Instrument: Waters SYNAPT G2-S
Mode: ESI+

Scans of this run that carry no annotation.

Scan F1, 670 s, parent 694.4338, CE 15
mz,Intensity
150.978,17.0
158.965,20.9
238.899,17.6
284.859,15.9
309.000,18.1
387.161,24.7
393.179,18.7
401.193,21.4
437.719,19.2
538.224,25.8
549.758,30.2
578.831,18.7
632.741,15.9
664.431,46.7
665.948,20.3
668.050,21.4
687.965,36.8
694.430,100.0

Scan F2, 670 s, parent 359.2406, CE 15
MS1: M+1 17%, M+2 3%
mz,Intensity
119.086,5.5
135.003,3.2
162.104,2.1
166.084,2.1
224.028,3.7
225.008,3.2
233.935,2.1
270.151,2.1
275.131,2.1
284.173,2.5
298.199,2.1
313.198,2.3
313.208,2.4
314.204,2.3
315.146,3.5
326.846,4.4
349.368,3.2
359.241,100.0

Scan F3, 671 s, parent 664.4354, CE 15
mz,Intensity
122.927,3.3
190.915,4.2
227.206,4.0
242.930,3.7
320.744,4.3
383.150,5.2
458.015,3.0
473.664,4.5
533.914,3.7
579.497,2.7
581.019,2.9
582.382,3.3
603.792,2.8
643.296,3.8
647.174,3.4
650.574,2.9
652.838,4.6
664.437,100.0

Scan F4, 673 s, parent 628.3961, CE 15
mz,Intensity
199.062,4.6
244.888,5.2
250.252,4.4
253.837,6.4
258.819,6.6
271.018,4.2
302.905,7.2
332.740,5.5
366.414,4.8
370.668,5.3
443.232,4.6
463.770,5.2
486.778,8.8
549.250,6.1
566.615,4.6
575.305,9.9
620.500,4.8
628.395,100.0

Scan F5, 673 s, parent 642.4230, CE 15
mz,Intensity
160.900,14.5
164.934,18.1
227.206,15.0
316.879,18.5
346.315,19.4
381.143,18.1
387.187,17.6
410.731,12.3
434.669,12.3
439.148,12.3
461.419,11.0
547.240,11.5
562.399,11.9
580.692,15.0
622.671,11.5
628.982,15.4
633.838,9.7
642.416,100.0

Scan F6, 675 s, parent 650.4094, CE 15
mz,Intensity
106.951,65.6
125.059,23.7
158.960,21.6
224.029,23.7
226.951,43.1
227.033,36.7
242.929,100.0
244.157,31.3
297.979,29.1
312.920,32.3
323.142,22.6
448.348,26.9
497.010,25.9
507.304,24.8
550.951,31.3
604.074,30.2
626.643,46.3
650.413,57.1

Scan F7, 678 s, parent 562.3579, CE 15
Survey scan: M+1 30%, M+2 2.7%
mz,Intensity
139.919,18.8
207.005,23.4
225.035,15.3
265.807,20.9
269.288,17.8
292.276,15.3
300.793,17.8
367.156,16.3
424.225,18.8
437.060,14.2
439.145,17.8
463.784,16.3
484.727,18.8
514.832,19.8
516.174,14.2
518.141,40.2
558.531,17.3
562.359,100.0

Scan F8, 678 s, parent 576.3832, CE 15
mz,Intensity
134.889,68.7
172.201,49.0
185.892,78.4
236.009,66.7
239.007,60.8
242.108,76.5
300.114,80.4
376.344,56.9
391.211,54.9
397.163,51.0
398.191,58.8
412.889,80.4
493.661,47.1
498.575,47.1
504.570,100.0
545.788,54.9
551.323,51.0
576.385,49.1

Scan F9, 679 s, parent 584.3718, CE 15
mz,Intensity
135.006,55.8
199.095,61.5
200.865,48.1
216.831,42.3
227.171,100.0
255.229,57.7
273.113,51.9
298.155,44.2
300.011,38.5
311.834,36.5
327.281,88.5
401.911,44.2
402.308,75.0
463.209,42.3
499.194,86.5
505.768,73.1
523.528,42.3
548.958,50.0

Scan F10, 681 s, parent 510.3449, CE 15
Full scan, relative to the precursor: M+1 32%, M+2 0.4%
mz,Intensity
157.803,5.0
251.086,10.0
258.995,7.9
269.294,8.6
324.952,9.4
325.928,10.7
355.790,5.8
374.123,10.7
379.322,5.5
390.804,6.5
410.948,6.8
426.260,4.5
439.198,9.7
441.290,9.2
443.473,5.0
444.330,4.7
484.358,5.0
510.347,100.0

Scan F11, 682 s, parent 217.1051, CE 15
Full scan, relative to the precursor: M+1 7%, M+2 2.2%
mz,Intensity
109.065,14.9
122.070,19.8
135.058,22.3
146.098,34.0
147.124,23.4
148.076,14.9
149.096,30.9
150.079,16.0
156.024,16.0
161.109,100.0
163.087,18.0
173.099,33.0
175.118,43.6
176.081,16.0
200.133,18.1
202.113,41.5
202.161,22.3
217.104,73.4

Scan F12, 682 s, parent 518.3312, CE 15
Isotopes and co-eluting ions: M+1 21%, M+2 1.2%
mz,Intensity
106.953,69.4
128.953,53.1
130.054,73.5
162.978,38.8
178.974,46.7
187.993,55.1
202.884,100.0
218.151,36.7
231.000,36.7
239.030,44.9
265.027,46.9
365.229,67.3
367.195,40.8
371.240,40.8
385.869,53.1
409.687,51.0
467.992,63.3
473.266,46.9

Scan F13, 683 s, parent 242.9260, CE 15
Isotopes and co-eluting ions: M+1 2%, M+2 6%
mz,Intensity
110.074,22.2
124.086,47.2
132.102,23.6
160.090,100.0
163.137,37.5
188.107,61.1
226.128,22.2
239.003,20.8

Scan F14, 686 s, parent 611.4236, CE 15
mz,Intensity
190.912,4.2
216.839,4.0
221.085,7.3
226.950,4.9
255.237,6.2
268.996,7.6
273.953,3.2
283.266,4.1
339.023,3.4
351.379,3.6
353.886,3.5
355.066,7.2
356.070,3.9
367.009,4.3
441.292,4.1
453.501,5.9
460.500,4.1
611.424,100.0

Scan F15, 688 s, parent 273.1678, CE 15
mz,Intensity
116.050,76.1
119.060,47.8
140.050,56.5
145.039,41.3
154.162,41.3
159.095,65.2
170.099,45.6
180.230,43.5
182.088,52.2
183.181,39.1
199.128,41.3
218.044,41.3
225.125,41.3
231.135,84.8
233.147,73.9
234.186,63.1
241.765,56.3
273.171,100.0

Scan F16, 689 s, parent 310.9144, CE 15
mz,Intensity
112.074,78.9
140.104,97.7
149.081,46.5
162.211,46.5
171.093,72.1
187.096,48.8
196.253,62.8
200.109,95.3
210.105,60.4
213.261,69.7
243.144,44.2
245.117,100.0
251.090,60.4
253.750,44.2
257.158,65.1
267.895,60.4
271.118,44.2
287.171,55.8

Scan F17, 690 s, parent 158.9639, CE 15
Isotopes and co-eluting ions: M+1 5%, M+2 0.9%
mz,Intensity
105.046,100.0
115.054,67.6
118.064,51.4
120.082,40.6
144.079,42.4
157.089,54.1

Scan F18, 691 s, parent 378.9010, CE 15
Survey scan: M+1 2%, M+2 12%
mz,Intensity
118.974,38.5
133.083,94.9
174.008,61.5
189.086,100.0
200.864,87.2
243.131,43.6
256.174,48.7
270.301,48.7
312.135,76.9

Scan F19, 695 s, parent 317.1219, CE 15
mz,Intensity
109.075,31.7
114.895,32.7
122.087,36.5
134.086,46.1
160.075,44.2
183.174,55.8
184.890,38.5
200.128,28.9
203.865,59.6
219.190,28.9
257.094,38.5
277.138,38.5
279.194,44.2
317.120,100.0

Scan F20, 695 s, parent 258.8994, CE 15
mz,Intensity
103.029,100.0
109.064,84.0
145.077,60.6
161.098,54.5
176.146,97.0
179.224,45.5
180.081,50.9
200.119,78.8
204.172,42.4
220.184,60.0
242.150,63.6

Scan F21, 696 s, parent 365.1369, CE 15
mz,Intensity
198.996,47.5
220.038,52.5
259.144,62.5
285.199,87.5
311.125,100.0
322.760,67.5
323.154,47.5
326.963,50.0
331.183,62.5

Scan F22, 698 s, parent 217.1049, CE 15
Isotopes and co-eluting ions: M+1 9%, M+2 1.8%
mz,Intensity
111.045,42.8
118.067,48.6
120.079,100.0
135.092,70.8
136.102,54.3
137.027,65.5
147.977,82.9
150.042,42.8
152.064,68.6
161.110,45.7
162.099,57.1
173.107,40.0
176.061,40.0
177.123,42.8
190.132,65.7
214.250,54.3
217.105,54.1

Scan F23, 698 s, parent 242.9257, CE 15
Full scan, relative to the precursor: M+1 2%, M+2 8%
mz,Intensity
118.974,33.0
119.057,50.5
124.086,100.0
124.089,39.6
130.064,44.0
131.087,54.9
134.073,52.7
141.074,33.0
160.077,52.7
161.108,48.4
162.100,43.4
172.106,39.2
227.130,90.1
227.201,33.0
229.140,48.4

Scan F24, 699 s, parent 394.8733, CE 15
mz,Intensity
104.993,13.7
107.023,16.4
122.924,13.0
131.051,11.5
131.082,10.2
211.010,13.0
228.096,19.1
230.251,19.1
243.085,10.2
298.252,12.3
311.107,12.3
350.233,10.2
357.142,100.0

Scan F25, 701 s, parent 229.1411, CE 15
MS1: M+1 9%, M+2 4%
mz,Intensity
123.094,32.6
124.090,15.3
135.092,23.5
137.113,20.4
158.101,19.4
171.063,23.5
174.130,23.0
175.133,30.6
185.107,19.4
187.075,40.8
189.118,20.4
189.134,29.0
189.140,31.2
200.119,18.4
201.047,21.4
212.125,24.5
214.094,19.4
229.144,100.0

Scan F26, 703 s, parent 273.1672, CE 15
mz,Intensity
105.071,8.6
106.051,7.7
109.075,12.9
121.063,12.0
152.065,12.0
152.100,12.0
159.095,13.3
160.086,14.6
165.980,8.6
172.941,15.0
175.804,9.9
189.090,12.4
199.146,7.3
202.118,8.5
214.815,12.0
229.143,8.2
234.133,11.2
273.169,100.0

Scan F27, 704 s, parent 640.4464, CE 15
mz,Intensity
106.952,4.1
201.857,2.7
219.085,3.9
242.929,2.6
283.053,3.9
283.260,7.3
311.295,6.4
364.072,3.9
368.789,2.8
391.134,2.6
394.936,3.0
477.443,4.2
503.453,3.0
504.167,3.2
507.910,3.4
565.461,2.8
580.849,4.2
640.444,100.0

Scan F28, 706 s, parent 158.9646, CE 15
mz,Intensity
103.056,24.6
105.071,39.4
112.020,31.2
117.057,27.5
132.080,49.2
135.090,100.0
142.085,29.5
143.063,42.6
147.078,42.6

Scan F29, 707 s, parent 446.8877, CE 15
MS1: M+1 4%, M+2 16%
mz,Intensity
143.087,66.5
144.930,71.4
173.081,81.0
174.944,45.2
175.118,73.8
186.917,57.1
200.936,64.3
329.266,54.8
373.232,61.9
378.729,90.5
391.093,64.3
401.215,57.1
404.850,76.2
405.143,81.0
411.422,45.2
420.229,83.3
429.157,100.0
433.399,54.8

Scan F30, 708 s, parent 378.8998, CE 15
mz,Intensity
160.905,30.6
172.061,46.9
181.203,38.8
184.888,30.6
195.006,28.6
239.076,32.6
280.210,61.2
309.187,32.6
336.190,30.6
343.168,28.6
357.817,100.0

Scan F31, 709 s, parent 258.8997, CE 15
mz,Intensity
106.066,39.5
115.071,50.0
123.056,36.8
133.104,44.7
136.085,50.0
146.065,100.0
152.082,63.1
156.081,81.6
158.097,50.0
159.091,39.5
160.106,71.0
162.107,36.8
164.106,42.1
173.071,52.6
200.119,57.9
219.122,63.1
249.244,71.0

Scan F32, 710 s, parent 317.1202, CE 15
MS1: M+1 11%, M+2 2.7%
mz,Intensity
123.121,45.6
135.093,45.6
155.075,58.0
172.114,45.6
178.175,35.2
184.893,99.4
202.134,47.6
210.092,29.0
213.269,70.4
216.175,41.0
219.056,29.0
261.147,33.1
268.977,35.2
273.141,37.3
276.125,51.8
276.993,80.8
280.269,33.1
317.123,100.0

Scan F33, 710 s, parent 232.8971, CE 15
mz,Intensity
130.062,38.1
132.070,57.2
143.088,42.9
149.072,100.0
158.096,38.1
159.104,71.5
160.086,54.1
162.101,57.2
162.130,66.7
174.130,45.2
175.135,73.8
176.201,61.9
177.051,64.3
190.112,45.2
195.097,45.2
215.153,45.2

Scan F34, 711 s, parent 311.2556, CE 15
mz,Intensity
128.065,41.8
146.098,34.5
183.064,34.5
186.135,69.1
198.129,38.2
204.146,43.6
210.107,43.6
214.136,43.6
214.155,50.9
219.781,41.8
229.247,34.5
235.104,52.7
236.113,41.7
246.119,40.0
255.122,43.6
268.113,47.3
268.257,100.0
269.077,38.2

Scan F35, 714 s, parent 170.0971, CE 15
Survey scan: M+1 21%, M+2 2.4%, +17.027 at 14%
mz,Intensity
117.061,9.9
127.053,14.4
130.064,14.4
132.081,12.7
142.066,28.2
145.075,15.5
145.091,8.8
146.170,14.4
152.011,11.6
152.064,8.3
152.178,9.8
154.069,8.3
156.082,8.3
170.099,100.0

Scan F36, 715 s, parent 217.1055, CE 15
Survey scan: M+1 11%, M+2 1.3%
mz,Intensity
105.072,21.7
121.078,100.0
131.063,33.3
135.093,43.5
145.075,29.0
147.106,37.7
159.095,47.8
160.114,50.7
171.173,47.8
173.105,63.8
191.107,42.0
200.117,23.2
217.107,27.5

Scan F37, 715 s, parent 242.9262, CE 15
mz,Intensity
116.050,100.0
130.905,44.1
158.070,47.1
158.098,73.5
159.098,47.1
162.105,47.1
173.085,96.6
184.115,64.7
184.884,47.1
185.071,100.0
185.092,52.9
187.125,50.0
197.157,41.2
200.145,76.5
202.118,67.6
203.116,79.4
226.104,55.9
227.158,52.9

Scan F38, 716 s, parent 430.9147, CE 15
mz,Intensity
128.995,44.4
158.965,40.0
184.962,37.1
186.123,42.2
193.138,68.9
243.119,31.1
247.029,60.0
249.044,56.1
249.051,41.4
306.347,75.5
307.118,31.1
311.287,52.0
311.293,80.9
312.302,48.9
327.158,100.0
372.053,48.9
384.942,40.0

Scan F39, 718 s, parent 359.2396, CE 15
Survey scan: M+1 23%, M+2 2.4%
mz,Intensity
103.051,5.4
147.112,4.6
153.044,4.8
155.951,5.0
161.038,6.5
186.126,4.0
196.932,3.7
224.024,4.2
224.035,5.2
229.836,6.7
240.273,4.0
242.986,4.0
248.132,5.8
253.219,7.1
279.154,6.0
300.087,4.0
301.351,5.8
359.241,100.0

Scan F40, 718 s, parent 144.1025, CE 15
mz,Intensity
142.065,26.1
144.104,100.0

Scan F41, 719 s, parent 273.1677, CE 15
mz,Intensity
100.937,63.2
107.062,33.5
132.083,48.4
133.079,67.0
134.096,39.1
148.089,40.9
172.112,52.1
181.084,40.9
182.086,39.1
184.091,35.3
184.115,33.5
191.062,63.2
201.169,31.6
204.173,57.7
217.109,26.0
225.134,29.8
271.110,53.9
273.172,100.0

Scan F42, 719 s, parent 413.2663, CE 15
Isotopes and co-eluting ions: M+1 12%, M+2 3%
mz,Intensity
132.103,36.0
140.073,54.8
157.103,33.5
166.081,59.2
191.009,44.4
218.962,29.6
219.832,38.1
267.055,63.5
283.260,59.2
296.056,42.3
299.183,42.3
347.120,38.1
355.075,31.7
370.201,52.9
372.222,74.0
373.112,40.2
413.270,100.0

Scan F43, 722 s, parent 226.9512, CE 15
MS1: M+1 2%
mz,Intensity
108.082,41.2
110.073,74.4
128.063,62.5
134.095,100.0
143.058,53.1
145.080,51.2
151.041,44.2
156.097,60.4
162.078,58.2
171.095,53.0
186.081,41.9
187.032,37.2
194.077,60.4
194.096,53.5
199.115,46.0
199.132,60.4
203.089,58.2
214.085,46.5

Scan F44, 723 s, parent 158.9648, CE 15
mz,Intensity
102.091,68.8
133.090,56.2
142.063,46.9
144.079,100.0
147.082,46.9

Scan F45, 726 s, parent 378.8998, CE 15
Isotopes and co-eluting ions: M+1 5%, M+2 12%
mz,Intensity
108.082,84.4
147.999,81.2
210.094,62.5
226.120,50.0
251.143,59.4
257.164,59.4
276.842,46.9
281.951,93.8
293.121,59.4
321.177,46.9
324.370,100.0
333.108,46.9
337.077,46.9
349.807,46.9
350.811,90.6
360.663,78.1
363.427,65.6

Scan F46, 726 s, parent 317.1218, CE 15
mz,Intensity
113.070,57.3
140.052,54.9
162.101,100.0
162.105,55.1
180.903,44.9
184.103,59.8
192.037,67.3
192.102,79.8
225.162,42.4
226.218,44.9
231.741,44.9
252.126,72.3
259.030,59.8
261.246,52.4
274.209,89.8
275.070,44.9
299.826,47.4
317.121,66.7

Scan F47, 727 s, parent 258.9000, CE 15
mz,Intensity
103.032,100.0
107.069,30.6
118.068,74.2
134.098,46.8
148.075,27.4
158.096,50.0
159.090,24.2
186.126,31.8
187.098,24.2
200.113,30.6
208.099,48.4
221.093,46.8

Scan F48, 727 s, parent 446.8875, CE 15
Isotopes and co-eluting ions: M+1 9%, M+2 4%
mz,Intensity
106.952,51.3
121.028,27.5
143.919,28.8
158.961,58.3
158.964,27.6
174.012,33.5
177.018,30.0
184.893,37.5
215.067,26.2
240.768,23.8
242.917,40.0
252.967,42.5
311.134,100.0
320.256,32.5
321.197,66.3
339.151,27.5
353.010,41.3
433.217,25.0

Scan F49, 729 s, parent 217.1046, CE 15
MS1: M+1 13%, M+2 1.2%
mz,Intensity
109.086,26.8
110.096,41.1
111.145,32.2
123.059,28.6
124.088,55.4
128.063,26.8
134.098,100.0
135.115,41.1
143.077,33.9
148.017,42.8
162.100,53.6
168.079,26.8
173.110,37.5
176.951,60.7
177.105,35.7
189.113,85.7
204.080,82.1

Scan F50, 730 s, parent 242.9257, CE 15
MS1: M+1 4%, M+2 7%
mz,Intensity
121.077,35.3
123.055,48.5
124.087,100.0
124.095,38.0
134.096,22.1
135.058,47.1
136.085,23.5
143.075,20.6
168.079,29.4
175.072,39.7
175.127,39.7
188.144,26.5
202.158,45.6
210.070,27.9
213.075,51.5
214.123,42.7
228.140,77.9
234.060,25.0

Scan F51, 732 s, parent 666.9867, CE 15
mz,Intensity
106.952,52.5
114.896,39.8
190.914,43.3
192.967,35.4
193.009,49.9
216.837,38.1
216.931,35.4
283.258,86.4
283.265,100.0
405.178,63.0
408.029,34.1
523.471,34.1
609.338,38.1
623.309,34.1
639.376,57.8
639.712,53.8
651.554,66.9
664.127,38.1

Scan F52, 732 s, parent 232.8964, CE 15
mz,Intensity
117.030,56.4
120.079,38.7
124.086,37.1
132.082,24.2
145.059,35.5
148.108,59.7
149.085,100.0
152.027,56.4
156.076,45.2
161.097,82.3
174.128,30.6
175.102,35.5
178.079,38.7
179.081,35.5
188.091,50.0
191.155,54.8
217.081,30.6
222.118,25.8

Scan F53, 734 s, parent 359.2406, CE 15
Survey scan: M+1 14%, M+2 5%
mz,Intensity
119.087,6.0
170.989,5.6
180.962,4.7
202.102,7.6
224.028,8.8
234.268,8.5
246.190,4.7
249.014,10.6
268.296,16.6
286.129,5.3
341.404,5.0
349.821,5.9
350.378,7.0
351.140,5.9
353.360,10.3
354.956,8.5
359.237,94.6
359.245,100.0

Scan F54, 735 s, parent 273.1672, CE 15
mz,Intensity
120.081,17.7
124.087,7.3
156.091,28.7
160.101,7.3
170.092,9.6
194.942,8.2
199.124,14.6
209.081,10.5
213.795,11.8
216.136,9.1
231.141,8.2
232.133,9.1
234.876,8.6
235.013,15.9
256.189,9.6
261.780,15.0
268.133,7.7
273.168,100.0

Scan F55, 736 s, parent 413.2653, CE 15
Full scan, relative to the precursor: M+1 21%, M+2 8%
mz,Intensity
144.929,28.6
169.219,69.8
218.075,30.2
244.132,31.7
290.142,42.8
295.163,58.7
297.278,100.0
320.263,66.7
345.749,41.3
357.144,16.1
357.151,41.4
359.243,22.2
372.281,71.4
413.261,23.8

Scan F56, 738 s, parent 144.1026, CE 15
mz,Intensity
103.955,27.7
104.004,54.0
105.955,21.9
121.079,21.9
133.067,24.2
144.105,100.0

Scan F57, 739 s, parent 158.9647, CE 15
mz,Intensity
115.054,44.9
117.054,51.0
131.048,44.9
132.080,55.1
143.081,34.4
146.089,42.8
157.089,100.0

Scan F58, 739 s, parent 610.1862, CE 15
mz,Intensity
221.083,64.0
266.998,68.7
268.002,14.7
281.052,91.3
282.050,11.2
303.759,12.8
326.967,11.0
327.961,21.4
355.066,100.0
355.073,33.6
355.386,11.0
356.070,14.7
400.989,15.4
402.978,16.9
459.191,12.6
580.670,18.6
581.012,13.1
581.312,12.0

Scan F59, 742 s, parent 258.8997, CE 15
mz,Intensity
108.075,53.2
122.062,29.8
130.908,42.6
139.092,100.0
142.078,29.8
144.052,38.3
146.061,55.2
169.070,29.8
175.135,40.4
176.111,36.2
177.076,34.0
206.041,31.9
217.137,40.4
220.171,36.2
245.099,31.9

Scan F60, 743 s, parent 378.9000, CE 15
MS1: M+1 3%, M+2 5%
mz,Intensity
114.015,40.4
114.909,100.0
184.889,31.9
185.887,40.4
186.914,64.4
186.919,22.9
194.893,29.8
216.757,55.3
223.111,31.9
242.898,57.5
263.176,44.7
290.067,38.3
295.193,66.0
296.997,31.9
339.201,70.2
341.020,55.3
372.876,46.8

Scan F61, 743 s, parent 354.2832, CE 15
mz,Intensity
103.074,55.3
122.097,60.5
155.982,100.0
162.084,39.5
192.125,47.4
235.935,36.8
250.975,42.1
266.998,57.9
281.140,89.5
286.120,44.7
291.230,71.0
296.097,55.3
298.839,68.4
300.237,39.5
324.986,39.5

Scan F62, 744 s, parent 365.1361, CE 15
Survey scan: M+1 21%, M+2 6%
mz,Intensity
161.085,26.1
172.083,68.1
216.112,40.6
240.141,42.0
245.149,29.0
249.050,29.0
295.805,42.0
296.922,26.1
310.150,46.4
318.145,47.8
322.260,30.4
324.204,39.1
326.346,42.0
326.963,52.2
326.972,37.7
327.265,27.5
346.224,21.7
365.138,100.0

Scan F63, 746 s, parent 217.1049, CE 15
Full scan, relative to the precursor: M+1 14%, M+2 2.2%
mz,Intensity
107.075,47.3
112.883,32.1
115.058,28.4
120.084,59.3
128.064,77.1
131.061,23.0
135.090,36.5
144.094,27.0
145.088,25.7
149.028,77.1
149.120,25.3
159.089,24.3
170.169,25.7
173.070,56.7
177.108,31.1
185.104,28.4
202.122,32.4
217.105,100.0

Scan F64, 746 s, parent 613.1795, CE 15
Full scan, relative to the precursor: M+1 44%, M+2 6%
mz,Intensity
139.917,28.1
148.064,23.3
221.086,34.6
266.999,53.2
268.002,22.8
268.992,33.9
268.996,80.4
269.998,35.4
281.052,38.9
282.053,40.5
287.008,24.7
355.070,53.4
356.070,72.9
357.071,100.0
358.069,24.0
402.977,25.0
418.028,23.1
580.677,19.7

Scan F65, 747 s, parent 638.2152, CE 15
mz,Intensity
169.104,28.0
203.065,25.4
249.144,25.4
265.039,25.4
283.261,62.4
379.798,21.2
416.203,28.0
490.244,43.2
496.217,28.8
520.101,28.8
566.163,22.9
576.181,22.9
607.322,31.3
610.687,33.1
613.017,24.6
614.983,33.9
629.978,31.3
633.230,100.0

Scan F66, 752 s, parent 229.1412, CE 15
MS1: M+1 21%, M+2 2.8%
mz,Intensity
108.083,16.5
118.065,15.7
125.115,12.4
132.081,19.0
148.089,23.1
148.977,15.7
157.070,19.0
188.120,47.9
189.116,23.1
202.157,13.2
229.141,100.0

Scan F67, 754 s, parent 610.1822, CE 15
mz,Intensity
147.067,55.8
221.085,83.6
222.086,22.7
266.024,19.9
266.999,100.0
268.995,23.9
281.051,59.6
325.000,23.1
355.065,77.7
355.074,90.1
356.067,34.3
357.063,22.7
400.986,30.8
486.819,25.2
550.861,20.7
571.992,26.8
580.666,21.5
581.005,32.5

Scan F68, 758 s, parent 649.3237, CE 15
mz,Intensity
114.894,52.7
186.914,36.3
242.925,74.6
272.702,36.3
521.874,36.3
533.171,41.8
563.145,45.0
570.346,38.5
579.016,52.7
606.321,50.6
610.034,100.0
610.258,46.1
611.206,40.6
616.353,70.3
625.360,56.1
629.663,80.2
649.315,44.6
649.328,57.6

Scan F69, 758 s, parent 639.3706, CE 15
mz,Intensity
111.083,16.0
156.986,15.6
166.093,34.9
242.926,30.7
265.122,14.3
274.925,14.3
283.261,40.3
302.172,14.3
391.132,22.3
504.715,15.6
610.023,100.0
615.353,26.0
615.677,15.1
616.587,17.2
620.715,17.7
633.513,21.0
634.458,27.3
639.366,36.3

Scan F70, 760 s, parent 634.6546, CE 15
mz,Intensity
158.964,25.2
166.952,30.7
226.952,26.0
232.139,37.8
256.238,33.1
280.944,33.1
471.260,28.3
569.377,66.2
569.863,25.2
595.683,30.7
601.433,45.7
610.018,58.3
610.351,32.1
610.363,45.0
614.647,100.0
616.863,37.0
634.645,45.7
634.656,65.3

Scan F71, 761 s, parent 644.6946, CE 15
mz,Intensity
106.953,36.5
112.895,34.6
122.926,43.2
150.979,55.7
318.948,37.5
403.348,41.3
600.660,35.6
601.345,49.0
615.342,100.0
615.357,60.5
616.017,75.9
620.998,39.4
621.026,53.8
622.011,62.5
623.110,39.4
624.966,60.6
627.881,37.5
630.407,42.3

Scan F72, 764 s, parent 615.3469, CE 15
mz,Intensity
106.952,60.9
124.923,29.5
139.917,33.3
217.043,34.3
240.047,37.2
433.212,29.5
443.483,39.1
473.493,29.5
485.255,38.1
498.297,40.0
511.060,29.5
555.880,32.4
571.384,93.4
571.620,32.4
576.654,41.9
585.637,53.4
585.981,95.2
615.346,100.0

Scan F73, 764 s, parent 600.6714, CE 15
mz,Intensity
107.968,42.5
123.942,35.6
123.946,44.1
174.936,77.6
184.065,34.0
222.086,31.9
259.920,79.7
390.108,35.1
479.250,33.0
535.028,39.3
539.266,35.1
548.795,41.4
564.510,38.3
571.324,56.3
571.646,63.8
577.307,57.4
580.487,55.3
600.669,100.0

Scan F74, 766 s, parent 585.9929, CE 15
mz,Intensity
134.946,60.8
166.865,78.4
248.878,70.6
309.366,72.5
318.020,60.8
329.066,53.0
329.181,62.7
343.267,60.8
414.048,53.0
452.220,68.6
464.881,96.1
484.500,56.9
489.944,70.6
506.924,100.0
556.975,62.7
561.976,70.6
562.807,64.7
565.268,54.9
